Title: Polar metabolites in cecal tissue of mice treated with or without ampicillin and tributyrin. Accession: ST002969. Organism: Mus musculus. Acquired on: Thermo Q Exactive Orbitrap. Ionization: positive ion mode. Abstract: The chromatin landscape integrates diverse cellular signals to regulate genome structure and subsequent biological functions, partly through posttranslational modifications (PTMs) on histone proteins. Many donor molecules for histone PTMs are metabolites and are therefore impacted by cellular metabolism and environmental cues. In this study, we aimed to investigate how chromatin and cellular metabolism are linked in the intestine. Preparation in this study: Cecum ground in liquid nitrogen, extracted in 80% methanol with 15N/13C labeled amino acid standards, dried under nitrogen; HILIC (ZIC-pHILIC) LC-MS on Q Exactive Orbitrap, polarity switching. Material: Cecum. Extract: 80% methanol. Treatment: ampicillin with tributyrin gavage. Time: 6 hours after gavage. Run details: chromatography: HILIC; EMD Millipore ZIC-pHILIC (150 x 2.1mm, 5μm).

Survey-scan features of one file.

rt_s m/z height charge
149 173.117 7.5e4 -
149 139.075 7.3e4 -
149 151.112 6.8e4 -
149 304.176 6.7e4 -
149 226.165 6.6e4 -
149 153.091 6.6e4 -
149 235.169 6.4e4 -
149 243.123 6.3e4 -
149 223.154 6.1e4 -
149 193.107 5.9e4 -
149 125.060 5.9e4 -
149 367.284 5.9e4 -
149 169.122 5.6e4 -
149 241.143 5.6e4 -
149 267.180 5.4e4 -
150 842.661 5.8e5 -
150 674.511 5.1e5 -
150 652.411 4.8e5 -
150 602.522 3.6e5 -
151 198.128 6.8e5 1
151 135.102 2.7e5 -
151 258.116 2.7e5 1
151 253.144 1.4e5 -
151 117.091 1.4e5 -
151 122.096 1.0e5 -
151 59.049 8.4e4 -
151 131.070 7.4e4 -
151 142.123 5.6e4 -
151 358.244 5.1e4 -
151 604.537 6.1e5 -
151 708.544 4.2e5 -
151 721.556 4.1e5 -
151 679.474 3.0e5 -
151 775.638 2.3e5 -
151 776.608 2.3e5 -
151 854.621 2.1e5 -
153 216.196 5.6e5 1
153 165.112 2.5e5 -
153 210.170 1.4e5 -
153 164.074 7.6e4 -
153 182.139 6.8e4 -
153 290.142 6.3e4 -
153 676.454 6.0e5 1
153 840.574 6.0e5 1
153 651.535 4.1e5 -
153 623.503 2.4e5 -
153 799.567 2.3e5 -
153 692.557 1.8e5 -
155 255.159 1.9e5 -
155 272.186 1.8e5 -
155 210.134 1.4e5 -
155 203.139 1.3e5 -
155 269.081 1.1e5 -
155 140.118 9.7e4 -
155 182.058 8.9e4 -
155 165.031 8.1e4 -
155 360.061 7.8e4 -
155 314.217 7.1e4 -
155 315.253 5.9e4 -
155 317.211 5.3e4 -
155 126.091 5.0e4 -
155 234.170 5.0e4 -
155 814.557 6.2e5 1
155 835.534 5.5e5 -
155 863.562 2.5e5 -
155 844.677 2.5e5 -
155 861.547 2.5e5 -
155 549.487 2.3e5 -
155 841.647 1.7e5 -
157 783.635 4.9e5 -
157 798.563 3.8e5 -
157 674.438 3.2e5 -
157 501.359 2.8e5 -
157 545.420 2.3e5 -
157 664.454 2.3e5 -
157 662.438 2.2e5 -
157 855.574 2.1e5 -
157 573.488 1.9e5 -
158 315.161 2.8e5 -
158 333.171 1.7e5 -
158 144.982 1.4e5 -
158 253.165 1.2e5 -
158 314.165 7.3e4 -
158 187.097 7.1e4 -
159 483.349 4.2e5 -
159 859.531 2.8e5 -
160 172.133 6.9e5 1
160 274.274 2.8e5 1
160 349.202 2.7e5 -
160 260.132 2.6e5 1
160 327.201 2.1e5 -
160 369.384 1.4e5 1
160 264.139 8.5e4 -
160 245.119 8.3e4 -
160 286.186 7.9e4 -
160 190.144 7.4e4 -
160 269.211 6.3e4 -
160 257.222 6.2e4 -
160 200.128 5.8e4 -
160 127.087 5.8e4 -
161 675.515 1.4e5 -
162 219.113 4.5e5 1
162 290.269 3.8e5 1
162 209.138 1.9e5 -
162 158.118 1.4e5 -
162 89.059 1.4e5 -
162 235.118 1.2e5 -
162 194.085 1.2e5 -
162 202.086 1.0e5 -
162 146.063 7.4e4 -
162 149.023 7.4e4 -
162 189.123 7.1e4 -
162 243.159 6.5e4 -
162 234.134 6.3e4 -
162 146.980 6.1e4 -
162 143.107 5.4e4 -
162 622.408 5.5e5 1
162 717.589 3.9e5 -
162 762.527 3.6e5 -
162 636.422 2.6e5 -
162 550.349 1.9e5 -
162 714.541 1.6e5 -
162 638.308 1.4e5 -
164 185.129 5.7e5 1
164 186.113 4.6e5 -
164 313.237 1.5e5 -
164 258.279 1.2e5 -
164 188.165 9.0e4 -
164 243.207 8.2e4 -
164 212.164 7.7e4 -
164 270.155 7.6e4 -
164 286.147 6.9e4 -
164 163.123 6.9e4 -
164 341.353 6.8e4 -
164 385.379 5.5e4 -
164 150.113 5.3e4 -
164 605.548 3.6e5 1
164 548.335 2.5e5 -
164 820.620 1.8e5 -
164 538.350 1.8e5 -
164 870.694 1.4e5 -
164 562.348 1.4e5 -
164 862.631 1.3e5 -
166 253.155 2.7e5 -
166 199.108 2.3e5 -
166 143.082 2.1e5 -
166 74.060 1.8e5 -
166 246.243 1.4e5 -
166 276.196 1.4e5 -
166 242.160 1.2e5 -
166 189.112 1.2e5 -
166 175.097 1.2e5 -
166 167.107 1.1e5 -
166 207.123 9.7e4 -
166 163.096 8.9e4 -
166 185.117 8.6e4 -
166 210.087 8.2e4 -
166 127.075 8.0e4 -
166 83.049 7.1e4 -
166 134.063 7.0e4 -
166 117.102 6.6e4 -
166 340.197 6.5e4 -
166 171.138 6.4e4 -
166 219.122 6.1e4 -
166 111.044 5.4e4 -
166 304.158 5.2e4 -
166 480.404 3.8e5 -
166 742.634 2.6e5 -
166 482.420 2.5e5 -
166 462.291 1.9e5 -
166 588.359 1.6e5 -
166 831.694 1.4e5 -
167 196.097 5.4e5 -
167 300.290 4.7e5 1
167 238.165 3.3e5 -
167 132.102 3.2e5 -
167 145.086 3.1e5 -
167 382.143 2.9e5 -
167 204.105 2.3e5 -
167 225.133 1.9e5 -
167 148.097 1.9e5 -
167 139.112 1.5e5 -
167 397.179 1.5e5 -
167 296.171 1.4e5 -
167 222.076 1.2e5 -
167 258.116 9.3e4 -
167 282.279 7.7e4 -
167 418.265 7.5e4 -
167 234.149 7.4e4 -
167 264.269 7.1e4 -
167 340.176 6.5e4 -
167 311.222 5.8e4 -
168 456.405 6.1e5 1
168 594.376 5.1e5 -
168 733.611 3.7e5 -
168 554.288 3.2e5 -
168 580.360 2.4e5 -
169 177.112 5.0e5 -
169 230.248 4.7e5 -
169 72.975 3.3e5 -
169 414.358 3.2e5 -
169 173.129 3.0e5 -
169 107.070 2.2e5 -
169 217.105 2.2e5 -
169 122.027 1.7e5 -
169 174.149 1.7e5 -
169 240.180 1.5e5 -
169 279.144 1.4e5 -
169 374.239 1.3e5 -
169 262.238 1.3e5 -
169 238.253 1.1e5 -
169 209.102 1.1e5 -
169 87.044 1.0e5 -
169 272.258 9.1e4 -
169 335.212 6.3e4 -
169 288.181 6.3e4 -
169 266.284 6.1e4 -
169 184.170 5.7e4 -
170 578.418 7.0e5 -
170 592.470 5.9e5 1
170 450.358 5.6e5 -
170 570.356 5.2e5 -
170 446.326 3.6e5 -
170 594.448 2.7e5 -
170 564.438 2.3e5 -
171 200.145 5.6e5 1
171 100.076 4.7e5 -
171 396.311 4.0e5 1
171 422.326 2.7e5 1
171 386.327 2.5e5 -
171 368.280 2.2e5 -
171 331.205 1.9e5 1
171 371.327 1.9e5 -
171 353.232 1.6e5 -
171 174.113 1.5e5 -
171 414.322 1.4e5 -
171 172.097 1.4e5 -
171 199.149 1.4e5 -
171 253.128 1.3e5 -
171 358.295 1.1e5 -
171 399.358 9.1e4 -
171 85.027 8.0e4 -
171 346.259 5.6e4 -
171 339.289 5.3e4 -
171 277.165 5.0e4 -
171 506.360 6.2e5 -
171 514.282 5.8e5 -
171 550.277 5.6e5 -
171 508.340 5.4e5 -
171 666.433 5.3e5 -
171 538.422 5.2e5 -
171 536.324 3.9e5 -
171 572.370 3.9e5 -
171 479.332 3.1e5 -
173 344.280 5.8e5 1
173 226.180 5.7e5 1
173 218.085 5.3e5 -
173 330.264 4.1e5 1
173 227.175 3.2e5 -
173 343.296 3.1e5 1
173 288.217 2.9e5 -
173 236.095 2.6e5 -
173 416.337 2.4e5 1
173 208.154 2.3e5 -
173 247.167 2.3e5 -
173 299.149 2.1e5 -
173 72.975 2.1e5 -
173 423.362 2.0e5 -
173 316.248 2.0e5 -
173 230.175 2.0e5 -
173 258.243 1.9e5 -
173 326.378 1.8e5 -
173 222.092 1.6e5 -
173 302.196 1.6e5 -
173 133.076 1.6e5 -
173 386.290 1.5e5 -
173 342.264 1.5e5 -
173 216.160 1.4e5 -
173 198.149 1.4e5 -
173 314.233 1.4e5 -
173 231.170 1.3e5 -
173 314.181 1.3e5 -
173 353.174 1.3e5 -
173 126.022 1.2e5 -
173 388.306 1.1e5 -
173 266.196 1.1e5 -
173 360.275 1.1e5 -
173 362.254 1.1e5 -
173 252.144 1.0e5 -
173 240.102 9.9e4 -
173 160.043 8.8e4 -
173 85.028 7.6e4 -
173 402.285 7.6e4 -
173 165.076 7.6e4 -
173 160.133 7.3e4 -
173 286.202 7.0e4 -
173 358.259 6.9e4 -
173 402.233 6.7e4 -
173 216.123 6.3e4 -
173 400.269 6.1e4 -
173 202.043 5.6e4 -
173 234.134 5.5e4 -
173 245.186 5.5e4 -
173 184.133 5.4e4 -
173 333.264 5.4e4 -
173 797.467 5.1e5 -
173 441.373 4.2e5 -
173 579.292 3.9e5 -
173 554.325 3.6e5 -
173 638.401 3.6e5 -
173 452.313 2.9e5 -
173 597.303 2.9e5 -
173 471.281 2.9e5 -
173 574.279 2.5e5 -
173 574.352 2.3e5 -
175 202.180 5.5e5 1
175 206.139 3.0e5 -
175 124.087 2.7e5 -
175 215.128 2.1e5 -
175 332.243 1.5e5 -
175 222.053 1.4e5 -
175 192.069 1.4e5 -
175 228.123 1.1e5 -
175 298.347 1.0e5 -
175 186.058 9.5e4 -
175 213.123 9.4e4 -
175 318.300 8.3e4 -
175 330.131 7.7e4 -
175 168.102 7.5e4 -
175 360.363 6.8e4 -
175 183.113 5.4e4 -
175 245.139 5.3e4 -
175 256.166 5.2e4 -
175 566.454 6.0e5 -
175 720.574 5.9e5 -
175 546.322 5.7e5 -
175 621.304 3.1e5 -
175 731.576 2.5e5 -
175 599.394 2.4e5 -
175 599.317 1.9e5 -
175 601.518 1.6e5 -
176 125.071 2.5e5 -
176 332.331 2.0e5 1
176 255.065 1.8e5 1
176 397.415 1.6e5 1
176 258.170 1.0e5 -
176 142.086 9.7e4 -
176 161.092 8.0e4 -
176 270.316 5.9e4 -
176 199.056 5.6e4 -
177 594.486 5.5e5 1
177 654.331 3.6e5 -
177 723.515 2.9e5 -
177 605.550 2.8e5 -
177 796.620 2.8e5 -
177 775.603 2.3e5 -
177 809.650 2.2e5 -
177 799.668 1.8e5 -
177 793.593 1.5e5 -
177 791.624 1.4e5 -
178 298.097 4.4e5 1
178 241.204 2.0e5 2
178 101.071 1.8e5 -
178 188.128 1.4e5 -
178 204.123 9.6e4 -
178 150.058 7.9e4 -
178 304.212 6.8e4 -
178 198.112 6.6e4 -
178 170.092 5.3e4 -
178 815.690 4.4e5 -
178 548.317 2.7e5 -
178 842.662 2.3e5 1
178 844.678 2.2e5 -
178 755.576 2.2e5 -
178 781.592 2.1e5 -
178 716.558 2.0e5 -
178 870.693 1.8e5 -
178 774.635 1.7e5 -
178 840.643 1.6e5 -
178 763.532 1.3e5 -
178 629.548 1.3e5 -
178 841.577 1.3e5 -
178 764.596 1.2e5 -
178 691.509 1.2e5 -
178 862.631 1.1e5 -
180 246.170 2.8e5 1
180 284.331 2.1e5 1
180 170.118 2.0e5 -
180 730.572 5.2e5 -
180 767.540 3.0e5 -
180 795.608 2.5e5 -
180 815.634 1.9e5 -
180 816.645 1.8e5 -
180 797.623 1.4e5 -
180 779.576 1.3e5 -
180 829.681 9.3e4 -
180 846.620 7.9e4 -
180 715.510 6.7e4 -
180 866.661 6.4e4 -
180 721.556 5.6e4 -
